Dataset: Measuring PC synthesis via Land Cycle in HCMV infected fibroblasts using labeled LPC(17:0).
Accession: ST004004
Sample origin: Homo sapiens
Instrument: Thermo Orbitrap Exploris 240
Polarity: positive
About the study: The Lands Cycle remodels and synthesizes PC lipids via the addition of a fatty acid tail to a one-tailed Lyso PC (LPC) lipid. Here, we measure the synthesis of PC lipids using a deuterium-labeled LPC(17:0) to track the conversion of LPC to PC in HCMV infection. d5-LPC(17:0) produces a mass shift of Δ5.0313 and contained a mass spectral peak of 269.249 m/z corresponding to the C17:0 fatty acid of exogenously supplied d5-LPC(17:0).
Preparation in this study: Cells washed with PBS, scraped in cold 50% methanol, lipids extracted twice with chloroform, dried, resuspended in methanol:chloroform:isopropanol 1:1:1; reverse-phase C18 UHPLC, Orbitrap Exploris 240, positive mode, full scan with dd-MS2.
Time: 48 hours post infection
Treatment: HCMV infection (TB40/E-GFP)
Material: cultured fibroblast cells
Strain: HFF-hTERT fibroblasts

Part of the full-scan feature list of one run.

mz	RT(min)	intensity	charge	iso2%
1205.6841	6.14	1.1e5	-	-
773.5522	6.14	1.0e5	-	-
299.0617	6.14	8.3e4	-	-
1189.7173	6.15	8.9e5	1	-
425.3625	6.15	3.3e5	1	-
579.4022	6.15	1.8e5	1	-
1211.6995	6.15	1.8e5	1	-
776.5448	6.15	1.4e5	-	-
705.4911	6.15	1.3e5	-	-
1243.7527	6.15	9.0e4	1	-
800.5437	6.15	8.1e4	-	-
489.3129	6.16	2.9e5	-	-
765.5473	6.16	1.7e5	-	-
485.3999	6.16	1.6e5	2	-
606.3539	6.16	1.0e5	-	-
1022.6617	6.16	9.8e4	-	-
632.4649	6.16	8.9e4	-	-
795.6267	6.16	8.7e4	-	-
812.5435	6.17	1.7e5	1	-
720.5735	6.17	1.3e5	-	-
350.3419	6.17	9.2e4	-	-
838.5445	6.17	8.5e4	1	-
598.9576	6.17	8.3e4	-	-
769.4991	6.18	4.1e5	1	19
747.5152	6.18	2.3e5	1	-
268.9783	6.18	1.3e5	-	-
779.5961	6.18	1.2e5	-	-
562.5668	6.18	1.1e5	-	-
843.4981	6.18	1.1e5	-	-
1394.8116	6.18	1.0e5	1	-
561.4855	6.18	9.5e4	-	-
834.5933	6.18	8.2e4	-	-
764.5440	6.19	3.4e5	-	-
1027.8341	6.19	1.7e5	1	-
791.4810	6.19	1.6e5	1	-
514.4208	6.19	1.4e5	2	-
1389.8588	6.19	1.1e5	1	-
381.3341	6.19	1.0e5	-	-
288.9219	6.19	8.3e4	-	-
1372.8321	6.19	8.2e4	-	-
371.1013	6.20	1.1e6	1	17
355.0700	6.20	6.2e5	1	17
887.6933	6.20	4.9e5	1	19
285.0097	6.20	1.6e5	-	-
661.5280	6.20	1.3e5	1	-
1010.6609	6.21	8.8e4	1	-
934.6399	6.22	1.1e5	1	-
576.9447	6.22	9.1e4	2	-
708.5623	6.22	9.1e4	-	-
676.4914	6.23	6.0e5	1	-
1244.7838	6.23	3.8e5	1	24
1085.8772	6.23	1.2e5	1	-
735.5164	6.23	1.2e5	1	-
1293.7481	6.23	1.1e5	1	-
1275.7374	6.23	1.0e5	1	29
1191.7330	6.24	8.0e5	1	24
774.5645	6.24	5.0e5	1	-
750.5645	6.24	2.9e5	1	11
757.4989	6.24	2.4e5	1	-
1213.7158	6.24	1.6e5	1	-
1186.7773	6.24	1.4e5	1	-
385.2740	6.24	1.4e5	-	-
711.5707	6.24	1.0e5	1	-
680.5675	6.24	9.5e4	-	-
1385.8347	6.24	9.1e4	-	-
1406.8118	6.24	8.8e4	1	-
427.1726	6.24	8.2e4	-	-
838.5597	6.25	8.8e5	1	-
865.4970	6.25	2.0e5	1	-
850.2512	6.25	1.9e5	1	55
679.5988	6.25	1.2e5	1	-
543.4422	6.25	9.2e4	2	-
752.5442	6.25	8.9e4	1	-
520.4360	6.26	8.5e5	1	-
843.5152	6.26	6.2e5	1	-
226.2529	6.26	1.0e5	-	-
620.4650	6.26	8.5e4	-	-
441.2976	6.27	4.9e5	-	-
664.4914	6.27	4.0e5	1	13
821.5331	6.27	2.8e5	1	-
507.3656	6.27	2.3e5	-	-
268.2999	6.27	1.7e5	-	-
549.4876	6.27	1.3e5	1	-
831.4989	6.27	1.2e5	1	-
826.5435	6.27	1.1e5	1	-
817.4979	6.27	1.0e5	1	-
580.9758	6.27	8.9e4	2	-
843.6671	6.28	6.4e5	1	12
1040.6727	6.28	3.5e5	1	26
790.5593	6.28	3.3e5	1	-
795.5149	6.28	2.9e5	1	-
1062.6550	6.28	2.0e5	1	-
506.4202	6.28	2.0e5	1	-
717.5538	6.28	1.7e5	1	-
773.5295	6.28	1.3e5	1	-
688.4914	6.28	1.1e5	-	-
1091.8297	6.28	1.0e5	-	-
741.5800	6.28	8.8e4	-	-
546.4181	6.28	8.5e4	-	-
1203.7332	6.29	3.4e5	1	-
